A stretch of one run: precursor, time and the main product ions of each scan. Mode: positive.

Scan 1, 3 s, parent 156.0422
> 72.9379 / 31.7
> 74.0971 / 18.4
> 90.9482 / 16.3
> 108.9589 / 3.3
> 113.9641 / 38.5
> 114.9670 / 2.1
> 115.9645 / 5.4
> 130.0632 / 11.3
> 131.9746 / 26.8
> 132.9586 / 2.9
> 156.0423 / 100.0

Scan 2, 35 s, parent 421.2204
> 55.0410 / 4.4
> 71.9646 / 4.0
> 72.0817 / 6.6
> 77.1004 / 5.4
> 129.1026 / 7.0
> 145.8126 / 5.8
> 242.0240 / 6.1
> 260.1006 / 6.6
> 302.7255 / 5.2
> 311.2460 / 7.0
> 403.2082 / 11.5
> 421.2199 / 100.0

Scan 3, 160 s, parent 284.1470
> 86.0970 / 18.4
> 109.1205 / 6.6
> 266.1747 / 16.0
> 284.1469 / 100.0

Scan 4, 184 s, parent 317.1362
> 85.0946 / 3.0
> 86.0971 / 5.4
> 105.0705 / 2.9
> 113.0597 / 2.9
> 119.0858 / 2.7
> 158.1173 / 4.0
> 173.1324 / 3.0
> 201.2018 / 2.4
> 202.1192 / 4.8
> 253.1954 / 5.8
> 299.2011 / 6.8
> 317.1362 / 100.0

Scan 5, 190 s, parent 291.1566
> 52.9761 / 3.8
> 55.0551 / 5.1
> 65.9928 / 4.8
> 72.0816 / 4.7
> 83.0861 / 9.3
> 95.0862 / 5.6
> 107.0857 / 6.9
> 126.0916 / 13.5
> 134.1608 / 4.5
> 135.0812 / 4.9
> 166.0863 / 15.0
> 291.1564 / 100.0

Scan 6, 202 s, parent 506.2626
> 53.9227 / 2.0
> 86.0969 / 7.7
> 140.0681 / 3.3
> 159.8420 / 2.7
> 196.1002 / 3.4
> 200.1390 / 5.4
> 327.1674 / 2.7
> 506.2606 / 100.0

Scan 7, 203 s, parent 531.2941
> 50.0747 / 5.2
> 72.0818 / 10.9
> 86.0970 / 15.7
> 145.0605 / 8.0
> 146.1659 / 6.6
> 469.2973 / 11.5
> 478.2612 / 7.4
> 531.2913 / 100.0

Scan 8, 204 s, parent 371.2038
> 84.0812 / 6.1
> 86.0973 / 6.2
> 98.9726 / 5.0
> 107.0856 / 8.3
> 144.1235 / 6.2
> 178.9652 / 6.1
> 189.9460 / 5.8
> 205.2006 / 7.2
> 212.1531 / 7.0
> 279.1562 / 8.9
> 353.2488 / 13.8
> 371.2038 / 100.0

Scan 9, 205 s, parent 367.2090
> 81.0705 / 10.2
> 85.0654 / 6.8
> 86.0971 / 9.9
> 94.9587 / 5.4
> 95.0867 / 8.1
> 107.0862 / 8.9
> 109.1022 / 8.5
> 113.0629 / 6.5
> 119.0863 / 11.4
> 131.0862 / 8.9
> 143.0860 / 8.0
> 147.1174 / 8.3
> 149.1333 / 5.7
> 157.1010 / 10.9
> 163.1112 / 9.0
> 183.9520 / 6.8
> 213.1291 / 8.2
> 249.1641 / 6.9
> 257.1524 / 7.3
> 267.1419 / 7.6
> 367.2083 / 100.0

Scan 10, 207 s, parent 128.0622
> 55.0551 / 8.0
> 57.0344 / 5.4
> 67.0549 / 6.9
> 71.0497 / 5.8
> 81.0340 / 5.7
> 82.0659 / 15.5
> 83.0500 / 8.2
> 109.1015 / 6.1
> 110.0238 / 7.6
> 128.0624 / 100.0

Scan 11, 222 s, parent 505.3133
> 69.0704 / 2.6
> 86.0968 / 3.1
> 107.0859 / 2.9
> 161.1004 / 3.2
> 275.8600 / 3.0
> 395.3622 / 3.1
> 487.3047 / 9.1
> 505.3140 / 100.0

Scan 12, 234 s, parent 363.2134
> 67.9178 / 13.0
> 81.0708 / 17.1
> 88.9920 / 14.6
> 89.9614 / 12.3
> 95.0860 / 18.2
> 107.0859 / 19.2
> 109.1013 / 14.6
> 161.0964 / 25.0
> 223.1483 / 13.9
> 327.1961 / 19.4
> 327.2317 / 17.8
> 363.2180 / 100.0

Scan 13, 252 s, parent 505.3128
> 54.9985 / 26.1
> 62.8946 / 28.7
> 121.1011 / 53.5
> 133.1004 / 41.6
> 152.0964 / 37.8
> 343.8689 / 42.2
> 343.9930 / 48.7
> 487.3042 / 100.0

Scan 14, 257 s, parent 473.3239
> 69.0707 / 61.2
> 81.0704 / 74.2
> 83.0862 / 33.0
> 93.0702 / 51.2
> 95.0861 / 100.0
> 105.0702 / 50.2
> 107.0857 / 95.8
> 109.1016 / 82.8
> 119.0857 / 71.3
> 121.1015 / 81.4
> 123.1173 / 73.1
> 130.0871 / 40.5
> 133.1010 / 52.8
> 135.1171 / 40.3
> 147.1171 / 49.0
> 149.0961 / 50.4
> 159.1171 / 46.6
> 161.0960 / 47.8
> 165.1274 / 39.6
> 241.1555 / 32.1
> 454.2682 / 48.0
> 455.2728 / 66.5

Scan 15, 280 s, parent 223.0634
> 56.9655 / 13.6
> 67.0547 / 5.0
> 81.0704 / 7.9
> 91.0582 / 10.2
> 93.0705 / 7.1
> 95.0863 / 9.8
> 107.0858 / 7.7
> 109.1013 / 6.2
> 111.1499 / 4.5
> 119.0487 / 6.5
> 145.1015 / 9.4
> 162.0914 / 9.7
> 163.1110 / 6.7
> 181.1016 / 11.6
> 205.1058 / 9.1
> 207.0313 / 8.9
> 214.1112 / 16.4
> 215.1190 / 9.1
> 223.0638 / 100.0

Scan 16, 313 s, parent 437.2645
> 71.0499 / 4.5
> 81.0706 / 4.7
> 93.0705 / 4.1
> 95.0862 / 6.1
> 107.0858 / 11.8
> 109.1016 / 4.8
> 121.1021 / 7.4
> 131.0852 / 5.1
> 133.1021 / 6.2
> 145.1008 / 5.8
> 147.1165 / 5.0
> 149.1332 / 3.7
> 187.1484 / 4.7
> 276.1479 / 4.8
> 437.2617 / 100.0

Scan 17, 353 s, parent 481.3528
> 104.1075 / 4.7
> 152.0738 / 7.8
> 184.0734 / 14.7
> 367.1559 / 6.1
> 481.3504 / 100.0

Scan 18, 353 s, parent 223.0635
> 56.9658 / 72.0
> 58.0659 / 45.8
> 69.0705 / 47.9
> 81.0704 / 84.4
> 95.0861 / 51.8
> 107.0862 / 100.0
> 214.7767 / 53.8
> 223.0625 / 61.2

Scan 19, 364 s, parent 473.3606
> 95.0863 / 100.0
> 135.1178 / 74.4
> 221.2128 / 67.1
> 305.0705 / 68.5

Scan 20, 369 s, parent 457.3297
> 50.9047 / 4.8
> 67.0550 / 5.4
> 69.0705 / 5.9
> 83.0861 / 6.4
> 93.0706 / 9.3
> 95.0859 / 14.8
> 107.0859 / 9.1
> 109.1017 / 9.1
> 121.1015 / 7.7
> 123.1173 / 9.2
> 133.1015 / 5.7
> 135.1181 / 5.8
> 145.1012 / 6.8
> 159.1169 / 9.3
> 173.1335 / 7.7
> 411.3257 / 10.2
> 457.3287 / 100.0

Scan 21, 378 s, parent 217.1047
> 58.9293 / 6.2
> 68.9406 / 6.7
> 95.0861 / 7.3
> 105.0700 / 11.6
> 107.0861 / 7.8
> 109.1015 / 8.9
> 121.1016 / 9.0
> 157.0261 / 14.4
> 161.1329 / 10.0
> 217.1046 / 100.0

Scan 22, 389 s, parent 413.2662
> 69.0706 / 5.3
> 81.0703 / 7.0
> 93.0707 / 3.4
> 95.0858 / 8.9
> 107.0858 / 9.5
> 109.1014 / 11.1
> 119.0856 / 6.9
> 121.1011 / 5.3
> 123.1168 / 4.1
> 133.1013 / 8.3
> 135.1166 / 10.6
> 145.1012 / 7.3
> 147.1165 / 8.1
> 149.1332 / 3.1
> 159.1173 / 5.5
> 161.0960 / 4.1
> 163.1473 / 3.9
> 171.1167 / 5.8
> 175.1114 / 3.4
> 175.1491 / 3.1
> 189.1630 / 3.8
> 215.1788 / 4.6
> 216.7550 / 2.9
> 225.1640 / 3.2
> 227.9542 / 3.6
> 283.2042 / 3.1
> 301.2175 / 3.7
> 413.2648 / 100.0

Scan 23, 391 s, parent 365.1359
> 75.9408 / 7.5
> 279.7063 / 7.1
> 365.1359 / 100.0

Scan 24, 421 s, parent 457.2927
> 81.0705 / 85.1
> 95.0860 / 100.0
> 107.0862 / 48.1
> 109.1016 / 80.2
> 115.0370 / 27.6
> 119.0859 / 50.7
> 121.1016 / 99.1
> 123.1171 / 74.0
> 133.1013 / 40.7
> 135.1174 / 74.0
> 147.1168 / 41.1
> 149.1330 / 27.4
> 163.1482 / 49.5
> 165.0911 / 39.5
> 184.9200 / 26.6
> 203.1062 / 34.1
> 203.1796 / 25.6
> 256.2738 / 34.0
> 353.4002 / 27.8

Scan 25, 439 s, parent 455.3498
> 57.0048 / 3.1
> 90.8645 / 4.0
> 95.0858 / 5.2
> 123.1164 / 3.7
> 149.8911 / 3.9
> 159.9520 / 3.8
> 355.2607 / 6.7
> 455.3490 / 100.0

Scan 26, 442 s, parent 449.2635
> 257.7932 / 5.3
> 299.1979 / 28.1
> 320.3153 / 5.7
> 449.2633 / 100.0

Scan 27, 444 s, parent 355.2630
> 81.0705 / 65.5
> 93.0372 / 64.6
> 93.0703 / 54.3
> 95.0166 / 98.1
> 95.0860 / 71.6
> 100.0763 / 32.3
> 105.0702 / 60.5
> 107.0856 / 75.1
> 109.1017 / 37.7
> 119.0861 / 75.3
> 131.0871 / 32.6
> 133.1010 / 75.8
> 135.1171 / 48.6
> 145.1009 / 87.7
> 147.1168 / 57.0
> 156.0350 / 35.7
> 159.1169 / 100.0
> 161.1327 / 43.9
> 171.1177 / 37.3
> 173.1327 / 46.2
> 185.1330 / 42.1
> 199.1486 / 47.8
> 213.1642 / 58.8
> 227.1431 / 66.3
> 227.1805 / 41.8
> 245.1542 / 88.5
> 247.1680 / 52.8
> 337.2533 / 52.2

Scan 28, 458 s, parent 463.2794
> 65.0122 / 1.9
> 98.9094 / 2.0
> 299.1964 / 31.6
> 443.6966 / 2.4
> 463.2794 / 100.0

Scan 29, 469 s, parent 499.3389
> 80.9485 / 100.0
> 325.6682 / 3.7
> 357.3931 / 4.2
> 499.3371 / 92.9

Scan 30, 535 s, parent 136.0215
> 63.0777 / 3.3
> 91.0550 / 5.4
> 92.8598 / 3.5
> 107.0861 / 8.6
> 109.0766 / 8.1
> 116.0750 / 3.8
> 136.0217 / 100.0

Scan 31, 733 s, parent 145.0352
> 84.9604 / 13.6
> 97.0081 / 8.0
> 102.9707 / 3.4
> 120.9812 / 2.3
> 121.9665 / 12.2
> 122.0196 / 100.0
> 145.0353 / 4.4

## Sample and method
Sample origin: Rattus norvegicus
Instrument: Q Exactive
Sleep: ad libitum
Strain: Sprague Dawley
Latitude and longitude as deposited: 42.06 N, 87.67 W
Treatment: prebiotic diet (GOS and polydextrose)
Material: feces
Time: time point 4
Extract: methanol-water methanol-water (1:1)
Method: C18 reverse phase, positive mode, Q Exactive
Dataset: ONR Primary - Stool and Plasma
